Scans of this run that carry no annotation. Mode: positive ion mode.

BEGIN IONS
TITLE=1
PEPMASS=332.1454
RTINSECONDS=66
313.2455 11
285.2207 5
227.0489 9
186.9971 13
176.9285 10
149.0523 100
130.9890 10
107.0362 10
106.0267 14
105.0211 17
END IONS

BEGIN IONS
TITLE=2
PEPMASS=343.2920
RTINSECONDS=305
318.2114 10
283.1794 11
272.1100 6
261.9074 7
249.0055 12
247.1238 10
242.2294 15
241.2273 32
240.2264 100
239.8745 8
239.8499 7
237.1115 13
205.0957 7
203.1332 8
202.8330 9
197.0398 14
184.1965 17
183.1633 21
163.0919 12
160.9789 9
149.0919 16
120.0703 12
END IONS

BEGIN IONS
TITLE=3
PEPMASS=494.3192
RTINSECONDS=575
491.2817 10
477.2964 15
475.4049 8
455.3072 8
452.3725 8
422.2254 11
421.2285 53
419.2703 10
412.0725 10
389.2355 10
369.7775 9
365.1664 100
354.1960 9
335.1872 10
327.1060 20
325.1531 8
323.9498 9
311.1131 16
309.2715 11
309.0942 34
307.0974 8
302.8240 9
293.0929 11
271.1075 9
267.0704 8
253.0405 19
239.2222 10
233.0166 10
231.0984 10
210.9822 8
200.8588 10
168.0287 10
166.0913 12
155.0243 10
113.0503 13
95.0699 11
END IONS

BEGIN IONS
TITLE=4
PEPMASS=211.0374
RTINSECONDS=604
197.0981 7
187.1085 11
172.0725 13
170.0756 7
157.0654 14
156.9907 10
156.0481 11
151.0866 16
151.0591 25
150.0574 100
149.0943 16
148.0789 10
146.0810 12
142.0525 11
141.0638 16
137.0574 11
135.0446 13
131.0501 7
128.0384 14
126.0664 12
108.0317 12
104.0317 17
102.9355 13
94.8644 5
83.0483 12
82.9319 9
END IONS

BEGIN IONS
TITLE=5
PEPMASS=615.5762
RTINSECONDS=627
615.5775 100
612.4670 8
506.2508 8
489.2873 8
471.3649 9
442.2023 9
401.2051 8
391.2142 8
355.1204 8
348.9365 8
325.2782 10
321.0258 16
316.7765 8
315.0029 10
305.1910 12
295.1079 9
283.2460 11
277.1698 18
258.8118 8
257.0049 9
255.0468 8
244.0612 9
242.2818 11
237.1572 9
233.0246 10
230.8897 9
211.0917 9
205.0996 8
199.1941 8
196.8610 8
190.1333 12
177.1106 13
175.0951 10
162.0146 9
147.0030 10
133.0789 10
END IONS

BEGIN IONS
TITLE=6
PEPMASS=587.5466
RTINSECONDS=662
587.5504 100
585.5013 13
515.3842 12
453.0527 11
439.8476 12
423.9227 12
415.3591 13
411.7088 14
348.1458 12
319.1584 11
312.7839 12
283.2391 12
278.9132 14
274.9040 12
272.7887 12
268.1724 11
267.0765 14
262.9279 12
253.0966 14
237.1203 12
233.1849 12
233.0202 13
212.0371 11
208.9482 14
198.8547 11
197.0729 15
191.0168 11
184.0101 11
177.1045 12
176.0644 12
162.9952 12
147.0092 11
123.0644 12
123.0335 11
96.9144 19
90.9627 13
END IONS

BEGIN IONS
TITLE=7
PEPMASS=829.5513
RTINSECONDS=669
766.1960 10
670.4105 10
648.6282 10
646.9940 10
568.5956 13
567.6794 11
533.6083 9
471.8446 11
457.8303 11
455.1758 10
445.0416 10
429.0797 12
403.2628 10
375.2140 12
347.2643 15
326.9910 10
312.9603 13
303.9529 11
295.0770 11
261.0878 10
247.9433 10
233.0231 14
222.8714 13
210.0160 10
193.1331 11
167.0898 13
166.0890 100
165.1061 22
164.1091 12
157.1155 13
148.0807 14
142.0622 10
124.0812 13
123.0712 12
115.0439 10
73.8968 12
END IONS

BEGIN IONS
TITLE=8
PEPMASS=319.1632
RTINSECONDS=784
319.1626 100
317.1444 7
302.1805 12
302.1286 7
287.1097 7
279.1340 6
278.1361 7
276.1447 6
270.0508 7
264.1574 6
261.1137 6
260.1726 7
251.0987 8
247.1109 7
246.1213 8
238.1091 10
237.1111 15
235.0951 7
222.1060 8
220.0871 9
215.0903 9
214.1089 12
213.1044 37
212.1019 20
211.0829 7
199.1266 8
199.0986 9
179.1083 9
176.1066 7
173.1171 8
165.0882 7
163.8975 9
145.0704 8
143.0731 8
132.0099 6
121.0678 10
END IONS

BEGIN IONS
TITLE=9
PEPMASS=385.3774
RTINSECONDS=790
358.1533 8
357.1796 7
341.1560 13
338.8505 7
328.1596 12
328.1308 7
326.3364 8
325.3854 12
325.3307 31
324.3241 100
305.1213 9
302.1285 7
294.1312 8
290.1085 10
285.1425 8
284.1464 9
279.1754 12
271.1789 9
262.7311 11
260.1084 10
259.1731 8
254.0905 9
246.0962 8
237.1111 12
237.0223 10
214.0798 7
213.1094 12
204.9217 9
199.1098 9
196.0667 8
190.0810 10
179.1720 12
176.1223 9
140.0173 8
101.8972 8
98.9052 10
END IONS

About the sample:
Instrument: maXis
Study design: Coral (Porites) samples were collected to allow 3D visualization of the coral metabolome.
Run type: blank
Title: 3D Coral Metabolomics
Tags: coral
